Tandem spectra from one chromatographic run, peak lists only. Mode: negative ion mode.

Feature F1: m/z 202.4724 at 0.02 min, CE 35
57.8676 0.202
71.1066 0.213
73.0290 0.217
77.8187 0.255
79.9471 0.227
83.2159 0.201
102.7461 0.254
107.6987 0.204
149.5941 0.300
149.6062 0.315
149.6125 0.454
149.6191 0.751
149.6257 1.000
149.6328 0.839
149.6394 0.667
149.6456 0.316
156.4448 0.230
178.2945 0.402

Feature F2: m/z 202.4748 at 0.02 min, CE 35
97.1242 0.985
101.0335 1.000
115.8440 0.831
121.1554 0.916
145.8643 0.890

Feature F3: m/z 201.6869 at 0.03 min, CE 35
53.5728 0.235
62.2243 0.227
63.3292 0.218
72.6651 0.234
77.4886 0.226
77.7168 0.248
78.6765 0.260
111.1956 0.229
129.9648 0.224
133.9697 0.233
149.6093 0.461
149.6157 0.584
149.6223 0.930
149.6295 1.000
149.6361 0.733
149.6426 0.538
149.6489 0.346
178.2933 0.609

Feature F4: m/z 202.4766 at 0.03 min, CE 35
63.0704 0.159
86.9542 0.230
99.9367 1.000
101.0984 0.157
113.9523 0.339
114.9488 0.656
114.9850 0.164
121.0082 0.142
124.9428 0.157
127.9317 0.618

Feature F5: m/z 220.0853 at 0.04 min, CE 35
58.8679 0.203
65.1971 0.228
84.3454 0.199
90.1352 0.197
103.1644 0.208
108.2070 0.222
145.0769 0.221
146.3936 0.220
149.6055 0.265
149.6116 0.456
149.6183 0.696
149.6250 1.000
149.6319 0.712
149.6385 0.699
149.6448 0.419
173.5241 0.211
178.2935 0.471

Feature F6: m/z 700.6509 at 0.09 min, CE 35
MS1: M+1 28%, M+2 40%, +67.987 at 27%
100.9335 0.030
102.9493 0.751
146.9394 1.000
174.8796 0.072
190.9297 0.363
218.8691 0.054
262.8049 0.060
264.8201 0.061
308.8108 0.087
352.8011 0.076
364.8004 0.070
408.7911 0.153
498.7317 0.072

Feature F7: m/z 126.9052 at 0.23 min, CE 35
55.0186 0.031
71.0136 0.013
83.0136 0.012
83.0500 0.026
84.0088 0.010
95.0841 0.010
126.9047 1.000

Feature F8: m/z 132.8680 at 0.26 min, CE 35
86.0509 0.021
87.0083 0.049
99.9254 0.077
100.9332 0.137
115.9202 0.227
132.8674 1.000

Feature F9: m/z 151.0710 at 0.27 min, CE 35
86.0510 0.345
88.0667 1.000
88.9877 0.044
106.0773 0.883
107.0501 0.057
109.0405 0.036
123.0450 0.045
151.0703 0.324

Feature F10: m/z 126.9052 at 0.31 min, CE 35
55.0185 0.030
68.9979 0.012
75.9732 0.014
82.9100 0.010
83.0499 0.030
83.0592 0.010
85.0292 0.014
99.0449 0.012
106.9403 0.011
126.9045 1.000

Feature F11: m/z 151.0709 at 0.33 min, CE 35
86.0510 0.345
88.0666 1.000
88.9878 0.057
106.0772 0.935
107.0499 0.044
109.0404 0.050
123.0450 0.049
123.0559 0.031
151.0702 0.349

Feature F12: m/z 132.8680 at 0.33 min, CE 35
75.9790 0.018
87.0084 0.072
99.9253 0.061
100.9333 0.127
115.9203 0.262
132.8674 1.000

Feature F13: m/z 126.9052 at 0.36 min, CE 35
55.0187 0.029
76.9825 0.011
83.0499 0.040
126.9046 1.000

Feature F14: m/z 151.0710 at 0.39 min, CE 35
86.0509 0.333
88.0665 1.000
106.0771 0.916
107.0498 0.046
109.0404 0.040
123.0450 0.048
123.0559 0.039
151.0702 0.347

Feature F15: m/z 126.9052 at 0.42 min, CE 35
55.0185 0.035
66.0035 0.011
78.9994 0.010
79.9227 0.010
80.0705 0.011
83.0498 0.038
84.0087 0.014
91.1120 0.018
99.0082 0.015
99.0196 0.014
114.8796 0.011
126.9046 1.000

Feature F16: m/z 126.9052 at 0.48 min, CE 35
53.0205 0.014
55.0186 0.024
58.0713 0.012
83.0499 0.043
84.0087 0.015
99.0087 0.018
126.9045 1.000

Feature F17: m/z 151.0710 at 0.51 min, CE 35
86.0510 0.373
88.0667 1.000
88.9877 0.041
106.0772 0.909
107.0499 0.049
109.0402 0.034
123.0447 0.032
151.0703 0.320

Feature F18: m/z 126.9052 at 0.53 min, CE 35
55.0187 0.024
80.9167 0.018
83.0499 0.035
126.9046 1.000

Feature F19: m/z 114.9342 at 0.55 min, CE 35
59.0134 0.046
97.9308 1.000
114.9335 0.896

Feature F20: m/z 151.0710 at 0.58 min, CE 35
86.0509 0.331
88.0666 0.972
88.9878 0.035
106.0771 1.000
107.0499 0.043
109.0403 0.030
118.8993 0.033
123.0447 0.039
123.0561 0.043
151.0702 0.364

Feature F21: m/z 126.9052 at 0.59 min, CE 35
55.0187 0.027
57.0345 0.016
83.0499 0.049
84.0088 0.016
126.9047 1.000

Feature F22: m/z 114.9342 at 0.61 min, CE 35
71.0498 0.034
97.9309 1.000
114.9335 0.929

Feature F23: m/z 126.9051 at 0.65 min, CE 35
55.0186 0.023
83.0499 0.026
88.9870 0.014
98.0787 0.014
112.0088 0.013
126.9047 1.000

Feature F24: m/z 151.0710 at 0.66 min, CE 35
86.0510 0.294
88.0667 1.000
88.9878 0.041
106.0772 0.886
107.0498 0.038
109.0405 0.031
133.0597 0.042
151.0702 0.314

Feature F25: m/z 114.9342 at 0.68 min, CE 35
59.0135 0.031
97.9308 1.000
114.9335 0.820

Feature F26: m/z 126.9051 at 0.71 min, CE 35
55.0185 0.022
55.8944 0.017
81.0341 0.014
83.0500 0.040
99.0083 0.014
104.1163 0.015
126.9045 1.000

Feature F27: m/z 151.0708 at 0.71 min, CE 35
86.0510 0.353
88.0667 1.000
88.9878 0.048
106.0772 0.896
107.0501 0.030
109.0405 0.045
151.0703 0.318

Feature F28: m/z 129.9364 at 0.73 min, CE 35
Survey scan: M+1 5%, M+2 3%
52.0344 0.264
58.0295 0.786
61.9880 1.000
69.8856 0.314
83.9306 0.293
85.9465 0.443
86.0609 0.592
88.0401 0.784
93.8656 0.260
112.0400 0.455

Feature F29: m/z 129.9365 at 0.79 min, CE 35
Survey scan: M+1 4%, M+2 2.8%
56.0266 0.440
58.0295 0.445
60.0896 0.347
61.9880 0.542
82.9744 0.365
83.9305 0.660
86.0609 0.493
88.0400 1.000
99.9470 0.446
102.0593 0.449
112.0406 0.631

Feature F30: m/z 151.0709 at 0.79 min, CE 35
86.0510 0.355
88.0666 1.000
88.9875 0.046
94.9568 0.138
106.0771 0.931
109.0405 0.040
122.9516 0.290
151.0701 0.291

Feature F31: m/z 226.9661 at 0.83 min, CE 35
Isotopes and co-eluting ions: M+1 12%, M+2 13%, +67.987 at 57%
70.9986 0.041
86.9935 0.099
102.9884 0.413
114.9883 0.045
130.9833 1.000
158.9782 0.549

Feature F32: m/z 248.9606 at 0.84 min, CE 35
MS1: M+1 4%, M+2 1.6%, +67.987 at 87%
112.9851 1.000

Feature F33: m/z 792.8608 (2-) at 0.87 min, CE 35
180.9727 0.354
248.9598 1.000
316.9471 0.596
384.9344 0.538
452.9217 0.357
520.9088 0.222
588.8959 0.112
656.8836 0.049
724.8708 0.039
792.8578 0.031

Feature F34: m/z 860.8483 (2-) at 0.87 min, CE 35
180.9728 0.323
248.9598 1.000
316.9471 0.699
384.9344 0.382
452.9216 0.459
520.9086 0.299
588.8958 0.174
656.8836 0.080
724.8704 0.049
792.8574 0.044
860.8450 0.043
928.8315 0.032

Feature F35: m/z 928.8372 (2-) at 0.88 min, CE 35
180.9728 0.321
248.9598 1.000
316.9471 0.650
384.9345 0.438
452.9219 0.394
520.9089 0.430
588.8962 0.286
656.8836 0.121
724.8707 0.061
792.8583 0.065
860.8451 0.054
928.8317 0.051
996.8185 0.040

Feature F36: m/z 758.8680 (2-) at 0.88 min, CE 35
180.9727 0.343
248.9598 1.000
249.9633 0.033
316.9470 0.666
384.9343 0.369
452.9216 0.267
520.9086 0.232
588.8957 0.218
656.8832 0.144
724.8701 0.116
792.8573 0.076
860.8442 0.033

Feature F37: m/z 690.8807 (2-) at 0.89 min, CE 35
178.2929 0.044
180.9728 0.347
248.9598 1.000
249.9633 0.044
316.9471 0.646
384.9344 0.344
452.9217 0.265
520.9088 0.205
588.8959 0.154
656.8837 0.079
724.8698 0.044

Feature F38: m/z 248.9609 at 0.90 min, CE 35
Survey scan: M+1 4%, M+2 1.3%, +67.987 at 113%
112.9852 1.000

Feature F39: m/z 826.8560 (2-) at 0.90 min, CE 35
180.9728 0.329
248.9599 1.000
316.9473 0.691
384.9346 0.381
452.9220 0.280
520.9091 0.226
588.8964 0.203
656.8839 0.177
724.8713 0.138
792.8584 0.145
860.8460 0.087
928.8328 0.064
996.8196 0.031

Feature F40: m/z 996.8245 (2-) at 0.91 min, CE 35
180.9727 0.294
248.9598 1.000
316.9471 0.698
384.9346 0.376
452.9219 0.396
520.9091 0.371
588.8964 0.354
656.8841 0.191
724.8711 0.115
792.8586 0.084
860.8457 0.081
928.8329 0.094
996.8193 0.087
1064.8066 0.076
1132.7938 0.061
1200.7814 0.043

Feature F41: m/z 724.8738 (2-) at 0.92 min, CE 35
180.9727 0.385
248.9599 1.000
316.9472 0.839
384.9346 0.455
452.9220 0.307
520.9091 0.129
588.8965 0.059

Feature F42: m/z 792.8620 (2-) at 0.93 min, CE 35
180.9727 0.339
248.9597 1.000
316.9470 0.600
384.9343 0.563
452.9215 0.395
520.9085 0.225
588.8958 0.110
656.8832 0.056
724.8705 0.042
792.8573 0.031

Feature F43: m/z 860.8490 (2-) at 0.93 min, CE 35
178.2883 0.058
178.2982 0.033
180.9728 0.294
248.9599 1.000
316.9470 0.721
384.9343 0.441
452.9213 0.537
520.9083 0.324
588.8954 0.203
656.8825 0.076
724.8704 0.049
792.8571 0.049
860.8431 0.039

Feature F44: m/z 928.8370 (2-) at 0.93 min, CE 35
149.6264 0.140
149.6347 0.094
180.9728 0.301
248.9599 1.000
316.9472 0.546
384.7930 0.244
384.9347 0.367
392.8249 0.096
394.8217 0.177
452.7806 0.284
452.9220 0.417
460.8113 0.091
462.8098 0.149
520.7681 0.327
520.9091 0.501
530.7969 0.115
588.7557 0.200
588.8970 0.283
656.7437 0.248
656.8829 0.115
724.7297 0.235
792.7173 0.133

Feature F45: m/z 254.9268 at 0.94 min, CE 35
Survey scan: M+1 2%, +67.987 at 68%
78.9587 0.866
102.9565 0.038
112.9853 0.072
186.9386 1.000

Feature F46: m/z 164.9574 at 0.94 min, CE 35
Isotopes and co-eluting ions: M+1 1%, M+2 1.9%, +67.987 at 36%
78.9587 0.989
96.9692 1.000

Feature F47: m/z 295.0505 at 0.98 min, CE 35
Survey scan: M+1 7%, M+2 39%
79.9570 0.118
92.9276 0.106
94.9246 0.197
236.8652 0.039
237.0906 1.000
295.0491 0.128

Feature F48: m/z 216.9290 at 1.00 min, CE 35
78.9587 0.835
96.9218 0.035
96.9693 1.000
198.9175 0.057

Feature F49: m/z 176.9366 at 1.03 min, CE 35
78.9587 1.000
158.9249 0.172
176.9354 0.096

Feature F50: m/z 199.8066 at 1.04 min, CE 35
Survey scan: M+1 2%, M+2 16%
162.8385 1.000
164.8353 0.917
199.8042 0.465

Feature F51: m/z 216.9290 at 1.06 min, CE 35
78.9587 0.884
96.9693 1.000
198.9174 0.052

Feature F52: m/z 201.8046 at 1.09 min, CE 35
164.8354 1.000
166.8324 0.312
201.8012 0.347

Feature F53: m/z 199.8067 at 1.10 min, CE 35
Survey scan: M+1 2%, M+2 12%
162.8388 1.000
164.8355 0.936
199.8045 0.503

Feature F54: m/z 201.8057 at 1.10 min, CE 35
164.8355 1.000
166.8326 0.307

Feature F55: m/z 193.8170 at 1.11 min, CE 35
158.8460 1.000
193.8148 0.232

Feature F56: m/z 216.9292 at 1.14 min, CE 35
78.9587 0.938
96.9217 0.038
96.9692 1.000
198.9172 0.066

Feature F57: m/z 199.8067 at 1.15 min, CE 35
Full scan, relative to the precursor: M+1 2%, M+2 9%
162.8386 1.000
164.8354 0.914
199.8043 0.530

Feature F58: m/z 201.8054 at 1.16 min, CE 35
164.8353 1.000
166.8324 0.318

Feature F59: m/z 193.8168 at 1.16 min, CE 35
158.8463 1.000
193.8151 0.242

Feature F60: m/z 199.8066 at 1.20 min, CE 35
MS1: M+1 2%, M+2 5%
162.8386 1.000
164.8355 0.936
199.8045 0.490

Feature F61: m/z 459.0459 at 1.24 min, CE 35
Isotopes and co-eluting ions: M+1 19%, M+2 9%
116.9281 1.000

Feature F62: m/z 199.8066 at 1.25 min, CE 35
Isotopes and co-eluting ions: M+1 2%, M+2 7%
162.8385 1.000
164.8354 0.905
199.8043 0.537

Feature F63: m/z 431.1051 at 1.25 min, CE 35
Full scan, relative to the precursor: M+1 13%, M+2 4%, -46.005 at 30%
88.9877 1.000
148.9094 0.407
150.9064 0.083
171.9456 0.052
178.9199 0.053
208.9302 0.057
274.9832 0.030

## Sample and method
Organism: Homo sapiens
MS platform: Thermo Orbitrap Fusion Lumos Tribrid
Method: reversed-phase negative mode
Clinical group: leukemia
Material: pre-infusion CD19 CAR-T cells
Sample: sample source: CAR-T cells; outcome: Long term responders
Dataset: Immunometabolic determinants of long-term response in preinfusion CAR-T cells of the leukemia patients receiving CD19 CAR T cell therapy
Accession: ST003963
